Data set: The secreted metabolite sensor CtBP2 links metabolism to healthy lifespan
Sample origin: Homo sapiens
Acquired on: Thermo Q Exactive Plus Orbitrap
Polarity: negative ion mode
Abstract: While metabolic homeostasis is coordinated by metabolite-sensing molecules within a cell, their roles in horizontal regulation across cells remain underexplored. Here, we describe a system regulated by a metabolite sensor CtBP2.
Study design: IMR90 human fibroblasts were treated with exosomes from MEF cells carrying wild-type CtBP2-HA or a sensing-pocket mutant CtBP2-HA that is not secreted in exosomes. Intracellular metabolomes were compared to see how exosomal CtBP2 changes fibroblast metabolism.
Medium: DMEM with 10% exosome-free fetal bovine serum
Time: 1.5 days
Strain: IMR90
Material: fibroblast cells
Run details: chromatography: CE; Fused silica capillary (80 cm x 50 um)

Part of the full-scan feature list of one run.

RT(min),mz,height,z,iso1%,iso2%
11.05,78.959,6.4e5,-,-,-
11.08,96.970,9.8e5,-,-,-
11.13,96.969,1.0e6,-,-,-
11.13,78.959,6.4e5,-,-,-
11.15,96.970,9.4e5,-,-,-
11.17,78.959,6.1e5,-,-,-
11.21,96.970,9.4e5,-,-,-
11.24,78.959,6.5e5,-,-,-
11.25,78.959,6.0e5,-,-,-
11.34,78.959,6.4e5,-,-,-
11.37,78.959,6.2e5,-,-,-
11.39,96.970,9.9e5,-,-,-
11.39,78.959,6.4e5,-,-,-
11.43,96.970,9.9e5,-,-,-
11.43,78.959,6.3e5,-,-,-
11.45,96.970,9.3e5,1,0,-
11.45,78.959,6.1e5,-,-,-
11.49,78.959,6.4e5,-,-,-
11.53,78.959,6.1e5,-,-,-
11.57,96.969,9.9e5,-,-,-
11.61,78.959,6.2e5,-,-,-
11.69,96.969,9.8e5,-,-,-
11.70,78.959,6.5e5,-,-,-
11.72,96.969,9.4e5,-,-,-
11.73,96.969,9.6e5,-,-,-
11.75,78.959,6.7e5,-,-,-
11.78,96.969,1.0e6,-,-,-
11.78,78.959,6.0e5,-,-,-
11.82,78.959,6.0e5,-,-,-
11.83,96.969,1.0e6,-,-,-
11.89,78.959,6.3e5,-,-,-
11.91,96.969,1.0e6,-,-,-
11.91,78.959,6.4e5,-,-,-
11.96,96.969,1.0e6,-,-,-
11.98,78.959,6.1e5,-,-,-
12.01,168.990,3.0e5,1,3,-
12.03,338.988,1.1e6,1,7,2
12.03,78.959,6.3e5,-,-,-
12.05,96.969,9.9e5,-,-,-
12.05,168.991,3.5e5,1,2,-
12.06,78.959,6.3e5,-,-,-
12.10,78.959,6.5e5,-,-,-
12.12,150.978,3.6e5,2,14,-
12.13,96.969,9.7e5,-,-,-
12.14,302.964,5.2e5,1,11,9
12.15,150.978,4.8e5,2,11,-
12.18,96.969,9.5e5,-,-,-
12.20,96.969,9.8e5,-,-,-
12.24,78.959,6.3e5,-,-,-
12.28,96.969,1.0e6,-,-,-
12.28,78.959,6.5e5,1,0,-
12.33,96.969,1.0e6,-,-,-
12.36,78.959,6.7e5,-,-,-
12.39,96.969,1.0e6,-,-,-
12.45,96.969,9.4e5,-,-,-
12.46,78.959,6.2e5,-,-,-
12.48,78.959,6.5e5,-,-,-
12.54,78.959,6.8e5,-,-,-
12.55,96.969,1.0e6,-,-,-
12.63,96.969,1.1e6,-,-,-
12.64,78.959,6.7e5,-,-,-
12.64,96.970,9.6e5,-,-,-
12.67,96.970,9.9e5,-,-,-
12.68,78.959,6.1e5,-,-,-
12.69,96.969,1.0e6,-,-,-
12.72,78.959,6.2e5,-,-,-
12.74,78.959,6.5e5,-,-,-
12.80,78.959,6.5e5,-,-,-
12.85,96.969,9.2e5,-,-,-
12.87,96.970,8.9e5,-,-,-
12.89,96.969,9.8e5,-,-,-
12.90,96.970,9.5e5,-,-,-
12.96,96.969,1.0e6,-,-,-
12.96,78.959,6.5e5,-,-,-
13.00,78.959,6.8e5,-,-,-
13.02,96.969,1.1e6,-,-,-
13.03,78.959,6.7e5,-,-,-
13.05,96.970,1.1e6,-,-,-
13.08,96.970,9.4e5,-,-,-
13.08,78.959,6.4e5,-,-,-
13.09,96.969,1.0e6,-,-,-
13.10,96.970,1.0e6,-,-,-
13.10,78.959,6.2e5,-,-,-
13.13,96.969,9.8e5,-,-,-
13.13,78.959,6.2e5,-,-,-
13.14,78.959,6.1e5,-,-,-
13.17,96.969,9.8e5,-,-,-
13.17,78.959,6.2e5,-,-,-
13.22,78.959,6.0e5,-,-,-
13.22,78.959,5.9e5,-,-,-
13.23,96.970,9.4e5,-,-,-
13.28,96.970,9.3e5,-,-,-
13.30,78.959,6.4e5,-,-,-
13.32,96.970,9.8e5,-,-,-
13.34,78.959,5.9e5,-,-,-
13.34,96.970,9.9e5,-,-,-
13.36,96.969,9.7e5,-,-,-
13.36,78.959,6.4e5,-,-,-
13.39,96.970,9.8e5,-,-,-
13.42,78.959,6.1e5,-,-,-
13.46,96.969,1.3e6,-,-,-
13.47,78.959,7.5e5,-,-,-
13.49,96.970,1.3e6,-,-,-
13.49,78.959,9.7e5,-,-,-
13.51,96.969,1.6e6,-,-,-
13.52,78.959,1.0e6,1,0,1
13.53,78.959,1.0e6,1,0,-
13.54,96.969,1.6e6,-,-,-
13.54,194.946,5.6e5,-,-,-
13.54,292.923,3.2e5,1,1,-
13.55,78.959,9.7e5,-,-,-
13.57,78.959,9.9e5,-,-,-
13.60,78.959,8.1e5,-,-,-
13.60,78.959,7.6e5,-,-,-
13.63,96.970,1.1e6,-,-,-
13.66,78.959,6.8e5,-,-,-
13.72,78.959,6.4e5,-,-,-
13.73,96.969,9.6e5,-,-,-
13.73,78.959,6.3e5,-,-,-
13.80,96.969,1.0e6,-,-,-
13.86,78.959,6.6e5,-,-,-
13.90,96.969,1.0e6,-,-,-
13.92,78.959,6.3e5,-,-,-
13.93,78.959,6.4e5,-,-,-
13.97,96.969,1.0e6,-,-,-
13.97,78.959,6.6e5,-,-,-
13.98,78.959,6.3e5,-,-,-
13.99,96.969,1.0e6,-,-,-
14.01,78.959,6.9e5,-,-,-
14.04,78.959,6.5e5,-,-,-
14.05,78.959,6.8e5,-,-,-
14.11,96.969,1.0e6,-,-,-
14.14,78.959,6.7e5,-,-,-
14.16,96.970,1.0e6,-,-,-
14.16,78.959,6.4e5,-,-,-
14.19,78.959,6.9e5,1,0,-
14.23,96.969,1.1e6,-,-,-
14.23,78.959,6.8e5,1,0,-
14.24,78.959,6.4e5,-,-,-
14.25,96.970,1.1e6,-,-,-
14.27,96.969,1.0e6,-,-,-
14.30,96.969,1.0e6,-,-,-
14.30,78.959,6.7e5,-,-,-
14.37,78.959,5.9e5,-,-,-
14.38,96.969,1.1e6,-,-,-
14.39,78.959,6.6e5,-,-,-
14.40,96.970,1.0e6,-,-,-
14.42,78.959,6.7e5,-,-,-
14.43,96.969,1.0e6,-,-,-
14.47,96.969,1.1e6,-,-,-
14.52,78.959,7.1e5,-,-,-
14.55,96.969,1.0e6,-,-,-
14.59,96.969,1.1e6,-,-,-
14.59,78.959,7.0e5,-,-,-
14.62,78.959,6.5e5,-,-,-
14.65,96.970,9.1e5,-,-,-
14.67,78.959,6.4e5,-,-,-
14.69,96.969,1.0e6,-,-,-
14.69,78.959,6.7e5,-,-,-
14.73,78.959,6.5e5,1,0,-
14.75,96.970,1.1e6,1,0,1
14.75,78.959,6.4e5,-,-,-
14.76,78.959,6.3e5,-,-,-
14.79,78.959,6.9e5,-,-,-
14.84,78.959,6.9e5,-,-,-
14.87,96.970,1.0e6,-,-,-
14.88,96.970,1.1e6,-,-,-
14.88,78.959,6.7e5,-,-,-
14.90,96.970,1.0e6,-,-,-
14.93,78.959,6.7e5,-,-,-
15.00,96.970,1.1e6,-,-,-
15.04,96.970,1.0e6,-,-,-
15.04,78.959,6.5e5,-,-,-
15.07,96.970,1.0e6,-,-,-
15.12,96.969,1.1e6,-,-,-
15.14,96.970,1.1e6,-,-,-
15.14,78.959,7.0e5,-,-,-
15.18,96.969,1.1e6,-,-,-
15.18,78.959,6.5e5,-,-,-
15.20,78.959,6.5e5,-,-,-
15.25,78.959,6.8e5,-,-,-
15.30,96.969,1.1e6,-,-,-
15.32,78.959,6.7e5,-,-,-
15.36,96.969,1.1e6,-,-,-
15.37,78.959,6.1e5,-,-,-
15.42,96.969,1.1e6,-,-,-
15.45,78.959,6.5e5,-,-,-
15.45,96.970,1.0e6,-,-,-
15.50,78.959,6.7e5,-,-,-
15.51,96.970,1.1e6,-,-,-
15.53,96.970,1.1e6,-,-,-
15.58,78.959,6.9e5,-,-,-
15.61,96.969,1.1e6,-,-,-
15.64,96.970,1.1e6,-,-,-
15.64,78.959,6.7e5,-,-,-
15.66,96.970,1.1e6,-,-,-
15.72,78.959,6.6e5,-,-,-
15.76,96.969,1.0e6,-,-,-
15.78,96.969,1.1e6,-,-,-
15.80,78.959,6.2e5,-,-,-
15.82,96.970,1.1e6,-,-,-
15.82,78.959,6.9e5,-,-,-
15.83,96.970,1.0e6,-,-,-
15.89,96.969,1.1e6,-,-,-
15.96,78.959,6.7e5,-,-,-
15.97,96.969,1.0e6,-,-,-
15.97,78.959,6.3e5,-,-,-
16.05,78.959,6.9e5,-,-,-
16.09,96.969,1.1e6,-,-,-
16.10,78.959,6.7e5,-,-,-
16.11,133.014,3.4e5,-,-,-
16.13,96.969,1.1e6,-,-,-
16.14,133.014,6.7e5,-,-,-
16.17,133.014,1.7e6,1,0,1
16.19,96.969,1.0e6,-,-,-
16.22,133.014,1.7e6,1,4,-
16.23,96.969,9.7e5,-,-,-
16.23,78.959,6.0e5,-,-,-
16.24,96.969,9.7e5,-,-,-
16.28,96.969,1.0e6,-,-,-
16.30,78.959,6.7e5,-,-,-
16.36,96.969,1.1e6,-,-,-
16.41,96.969,1.1e6,-,-,-
16.46,96.970,1.0e6,-,-,-
16.47,78.959,6.8e5,1,0,-
16.50,96.970,1.0e6,-,-,-
16.52,96.969,1.1e6,-,-,-
16.54,78.959,6.8e5,-,-,-
16.54,96.970,1.1e6,-,-,-
16.56,96.970,1.1e6,-,-,-
16.58,78.959,6.9e5,-,-,-
16.61,96.970,1.1e6,-,-,-
16.65,96.969,1.0e6,-,-,-
16.65,78.959,6.6e5,-,-,-
16.68,78.959,6.2e5,-,-,-
16.70,78.959,6.4e5,-,-,-
16.73,78.959,6.8e5,-,-,-
16.76,78.959,6.7e5,-,-,-
16.77,96.969,1.1e6,-,-,-
16.78,78.959,6.7e5,-,-,-
16.79,96.970,1.1e6,-,-,-
16.84,96.969,1.1e6,-,-,-
16.86,78.959,7.0e5,-,-,-
16.89,96.969,1.1e6,-,-,-
16.90,78.959,6.9e5,-,-,-
16.92,78.959,6.9e5,-,-,-
16.93,96.969,1.1e6,-,-,-
16.99,78.959,6.3e5,1,0,-
17.01,96.970,1.1e6,-,-,-
17.01,78.959,6.6e5,-,-,-
17.03,96.969,1.1e6,-,-,-
17.04,78.959,6.5e5,-,-,-
17.07,96.970,9.7e5,-,-,-
17.10,96.970,9.8e5,-,-,-
17.11,320.062,6.0e5,1,13,2
17.12,78.959,6.6e5,-,-,-
17.14,96.970,1.0e6,-,-,-
17.17,96.970,1.2e6,-,-,-
17.19,78.959,6.7e5,-,-,-
17.22,78.959,5.9e5,-,-,-
17.25,96.970,1.1e6,-,-,-
17.25,78.959,6.8e5,-,-,-
17.33,96.969,1.1e6,-,-,-
17.33,78.959,7.0e5,-,-,-
17.37,96.970,1.1e6,-,-,-
17.39,96.969,1.1e6,-,-,-
17.48,78.959,6.8e5,-,-,-
17.49,96.969,1.1e6,-,-,-
17.50,96.969,1.1e6,-,-,-
17.51,78.959,6.7e5,-,-,-
17.53,96.969,1.1e6,-,-,-
17.53,78.959,7.2e5,-,-,-
17.58,96.969,1.1e6,-,-,-
17.59,78.959,6.6e5,-,-,-
17.61,78.959,6.5e5,-,-,-
17.66,96.970,1.1e6,-,-,-
17.73,96.970,1.1e6,-,-,-
17.77,78.959,7.1e5,-,-,-
17.80,96.969,1.1e6,-,-,-
17.80,78.959,6.7e5,-,-,-
17.83,96.969,1.1e6,-,-,-
17.85,78.959,6.7e5,-,-,-
17.88,96.969,1.1e6,-,-,-
17.88,78.959,6.6e5,-,-,-
17.92,78.959,6.7e5,-,-,-
17.93,96.969,1.1e6,-,-,-
17.94,78.959,7.0e5,-,-,-
17.95,78.959,6.5e5,-,-,-
18.01,96.969,1.1e6,-,-,-
18.03,78.959,7.1e5,-,-,-
18.05,96.969,1.1e6,-,-,-
18.05,78.959,6.8e5,-,-,-
18.12,78.959,6.9e5,-,-,-
18.13,96.969,1.1e6,-,-,-
18.15,96.969,1.1e6,-,-,-
18.18,96.970,1.1e6,-,-,-
18.18,78.959,6.7e5,-,-,-
18.20,78.959,6.9e5,-,-,-
18.21,78.959,6.8e5,-,-,-
18.22,96.970,1.0e6,-,-,-
18.26,96.970,1.0e6,-,-,-
18.27,78.959,6.6e5,-,-,-
18.28,96.969,1.1e6,-,-,-
18.32,96.969,1.2e6,-,-,-
18.32,78.959,7.2e5,-,-,-
18.33,96.969,1.1e6,-,-,-
18.33,96.970,1.0e6,-,-,-
18.37,96.970,1.1e6,-,-,-
18.39,78.959,6.9e5,-,-,-
18.45,96.970,1.1e6,-,-,-
18.47,96.969,1.0e6,-,-,-
18.49,78.959,6.6e5,-,-,-
18.53,191.020,1.6e6,-,-,-
18.54,96.969,1.1e6,-,-,-
18.58,78.959,6.6e5,-,-,-
18.59,96.970,1.0e6,-,-,-
18.59,78.959,6.8e5,-,-,-
18.61,78.959,6.1e5,-,-,-
18.63,78.959,6.4e5,-,-,-
18.66,96.970,1.1e6,-,-,-
18.66,78.959,6.8e5,-,-,-
18.69,96.969,1.1e6,-,-,-
18.70,78.959,6.5e5,-,-,-
18.72,78.959,6.8e5,-,-,-
18.73,96.969,1.1e6,-,-,-
18.80,96.969,1.1e6,-,-,-
18.80,78.959,6.5e5,-,-,-
18.84,78.959,6.2e5,-,-,-
18.85,96.969,1.1e6,-,-,-
18.86,78.959,6.9e5,-,-,-
18.90,78.959,6.7e5,-,-,-
18.92,96.969,1.1e6,-,-,-
18.96,78.959,6.9e5,-,-,-
19.03,96.969,1.2e6,-,-,-
19.05,96.969,1.1e6,-,-,-
19.05,78.959,7.2e5,-,-,-
19.08,78.959,7.2e5,-,-,-
19.10,96.970,1.1e6,-,-,-
19.13,96.970,1.1e6,-,-,-
19.17,78.959,7.1e5,-,-,-
19.21,78.959,6.4e5,1,0,-
19.23,96.970,1.1e6,-,-,-
19.26,96.969,1.1e6,-,-,-
19.30,96.970,1.1e6,-,-,-
19.31,78.959,7.0e5,1,0,-
19.33,96.969,1.1e6,-,-,-
19.37,78.959,6.8e5,-,-,-
19.39,96.970,1.0e6,-,-,-
19.39,78.959,7.0e5,-,-,-
19.41,96.969,1.1e6,-,-,-
19.42,96.969,1.1e6,-,-,-
19.43,78.959,6.9e5,-,-,-
19.45,96.969,1.1e6,-,-,-
19.45,78.959,7.0e5,-,-,-
19.50,96.969,1.1e6,-,-,-
19.51,78.959,6.8e5,-,-,-
19.54,78.959,7.1e5,-,-,-
19.56,96.969,1.1e6,-,-,-
19.56,78.959,6.9e5,-,-,-
19.59,96.969,1.1e6,-,-,-
19.63,96.969,1.1e6,-,-,-
19.63,78.959,7.1e5,-,-,-
19.70,96.969,1.1e6,-,-,-
19.70,78.959,7.2e5,-,-,-
19.72,96.969,1.1e6,-,-,-
19.76,96.969,1.1e6,-,-,-
19.76,78.959,6.9e5,-,-,-
19.80,78.959,6.9e5,1,0,1
19.82,96.969,1.1e6,-,-,-
19.82,78.959,7.2e5,1,0,1
19.86,78.959,7.0e5,-,-,-
19.88,96.969,1.1e6,-,-,-
19.90,78.959,6.7e5,-,-,-
19.92,78.959,7.4e5,-,-,-
19.96,96.970,1.2e6,-,-,-
20.02,78.959,6.9e5,-,-,-
20.05,96.969,1.1e6,-,-,-
20.08,96.970,1.1e6,-,-,-
20.08,78.959,7.2e5,-,-,-
20.09,96.969,1.1e6,-,-,-
20.11,78.959,7.0e5,-,-,-
20.13,78.959,7.2e5,-,-,-
20.14,96.970,1.0e6,-,-,-
20.16,96.969,1.1e6,-,-,-
20.19,96.970,1.2e6,-,-,-
20.24,96.970,1.1e6,-,-,-
20.28,78.959,6.7e5,-,-,-
20.34,96.969,1.1e6,-,-,-
20.35,78.959,7.1e5,-,-,-
20.37,96.970,1.1e6,-,-,-
20.38,78.959,7.0e5,-,-,-
20.41,78.959,6.8e5,-,-,-
20.43,96.969,1.1e6,-,-,-
20.49,96.969,1.0e6,-,-,-
20.49,78.959,6.7e5,-,-,-
20.51,96.970,1.1e6,-,-,-
20.52,78.959,7.2e5,-,-,-
20.56,96.969,1.1e6,-,-,-
20.58,96.969,1.1e6,-,-,-
20.60,96.969,1.1e6,-,-,-
